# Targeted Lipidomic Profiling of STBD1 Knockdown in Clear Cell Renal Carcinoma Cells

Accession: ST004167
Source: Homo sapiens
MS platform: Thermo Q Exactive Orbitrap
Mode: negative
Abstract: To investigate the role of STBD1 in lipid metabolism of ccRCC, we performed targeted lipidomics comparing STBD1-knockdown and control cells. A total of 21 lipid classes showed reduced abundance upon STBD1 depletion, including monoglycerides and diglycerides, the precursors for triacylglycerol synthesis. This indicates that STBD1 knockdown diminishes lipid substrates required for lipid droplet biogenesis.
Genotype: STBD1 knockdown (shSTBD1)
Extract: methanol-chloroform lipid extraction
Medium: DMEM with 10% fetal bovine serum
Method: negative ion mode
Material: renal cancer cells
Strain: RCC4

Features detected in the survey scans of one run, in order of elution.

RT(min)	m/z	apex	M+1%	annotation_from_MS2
2.64	480.3102	4.2e5	26
3.07	464.3151	5.1e5	26	C23H47NO6P-
3.51	465.3047	3.9e5	34
3.91	355.1585	1.7e6	14
3.91	400.1563	3.8e5	27
3.91	374.1324	3.0e5	21
3.91	610.3910	2.8e5	46
3.91	384.1612	2.8e5	26
3.91	356.1600	2.5e5	-
3.91	594.3961	2.3e5	35
3.93	293.1761	2.8e5	19	C17H25O4-
4.09	381.1741	1.4e6	18
4.09	426.1719	3.9e5	27
4.12	410.1769	2.2e5	26
5.37	865.5028	1.1e6	54
5.59	383.1896	2.2e6	25
5.59	293.1760	4.1e5	20	C17H25O4-
5.59	402.1635	3.5e5	29
5.59	666.4533	2.7e5	55
5.59	316.9480	2.7e5	-
5.59	428.1873	2.6e5	30
5.59	452.9230	2.4e5	7
5.59	384.9355	2.4e5	7
5.59	650.4588	2.3e5	37
5.59	248.9604	2.2e5	-
5.59	378.9185	2.1e5	7
5.69	867.5183	3.1e5	58	PG 44:11, C50H77O10P [M-H]-
6.42	793.5029	4.3e5	-	C44H75O10P [M-H]-
6.49	881.5189	2.8e5	52
6.55	1354.7844	1.7e6	74
6.55	1422.7724	3.3e5	79
6.55	794.5063	2.4e5	-
6.57	819.5184	3.4e6	50	C46H77O10P [M-H]-
6.57	887.5058	3.5e5	48	C47H77NaO12P-
6.68	1151.7055	1.9e6	67
6.68	1219.6927	3.9e5	75	C58H104N2NaO23-
6.73	745.5030	2.1e5	49	PG 34:2, C40H75O10P [M-H]-
6.84	719.5347	9.6e5	43	SM 32:1;O2, C37H75N2O6P [M+HCOO]-
6.90	822.5355	2.7e5	35
6.92	907.5345	4.4e5	57	PI 40:7, C49H81O13P [M-H]-
6.95	1356.8003	3.3e5	71
7.00	722.4980	1.3e6	42	PC 28:0, C36H72NO8P [M+HCOO]-
7.03	745.5504	1.5e6	42	SM 34:2;O2, C39H77N2O6P [M+HCOO]-
7.03	813.5378	2.5e5	35
7.06	526.4477	7.2e5	43	C31H60NO5-
7.06	516.4189	5.6e5	46
7.06	1153.7212	3.8e5	79
7.09	771.5183	2.8e5	53
7.11	857.5186	9.7e5	52
7.11	833.5182	5.7e5	50	C43H78O13P-
7.19	883.5342	5.5e6	50
7.19	748.5134	9.0e5	47
7.19	951.5212	6.8e5	55	C48H81NaO15P-
7.22	1019.5088	2.9e5	60
7.25	909.5500	7.0e5	53	PI 40:6, C49H83O13P [M-H]-
7.27	716.5320	1.1e6	43	C39H74NO10-
7.27	706.5030	4.8e5	35
7.30	721.5504	3.3e5	44	SM 32:0;O2, C37H77N2O6P [M+HCOO]-
7.39	859.5344	5.4e5	49	PI 36:3, C45H81O13P [M-H]-
7.47	742.5478	6.5e5	42	C41H76NO10-
7.47	733.5506	5.9e5	45
7.47	732.5186	3.3e5	32
7.49	883.5344	1.1e6	55
7.52	828.5627	2.2e6	43
7.52	821.5345	4.1e5	53
7.52	896.5499	2.5e5	60
7.60	736.5171	2.2e5	41	PC 29:0, C37H74NO8P [M+HCOO]-
7.63	824.5451	1.7e6	50	PC 36:5, C44H78NO8P [M+HCOO]-
7.63	892.5325	2.3e5	53
7.66	747.5183	1.1e6	47
7.66	871.5341	3.2e5	51	PI 37:4, C46H81O13P [M-H]-
7.68	885.5497	1.5e6	48
7.68	847.5344	2.6e5	-	PI 35:2, C44H81O13P [M-H]-
7.71	897.5498	3.2e5	49	PI 39:5, C48H83O13P [M-H]-
7.74	850.5603	1.3e6	47	PC 38:6, C46H80NO8P [M+HCOO]-
7.74	718.5475	3.0e5	47	C39H76NO10-
7.74	808.5133	2.2e5	56	PS 38:5, C44H76NO10P [M-H]-
7.77	753.5415	7.3e5	40
7.77	1207.7660	2.6e5	65
7.79	800.5448	7.3e5	44	PC 34:3, C42H78NO8P [M+HCOO]-
7.79	762.5303	3.7e5	45
7.79	841.5209	3.6e5	44	C43H79NaO12P-
7.82	773.5338	3.5e6	55	C42H79O10P [M-H]-
7.82	1068.6680	2.6e6	59	C53H98NO20-
7.82	1136.6557	4.7e5	61
7.82	1058.6393	4.2e5	61
7.85	737.5914	6.9e5	34
7.85	727.5627	3.8e5	37
7.88	740.5464	1.5e7	43
7.88	808.5346	1.7e6	42
7.88	739.5403	9.8e5	-
7.88	876.5207	7.9e5	42
7.88	944.5086	3.3e5	41
7.90	736.4921	9.4e5	43	C41H72NO8P [M-H]-
7.90	730.5470	6.2e5	46
7.90	720.5189	5.1e5	40
7.90	798.5045	2.1e5	35
7.93	762.5727	3.4e5	39
7.96	909.5498	3.0e6	51	C49H82O13P-
7.96	977.5379	2.8e5	57
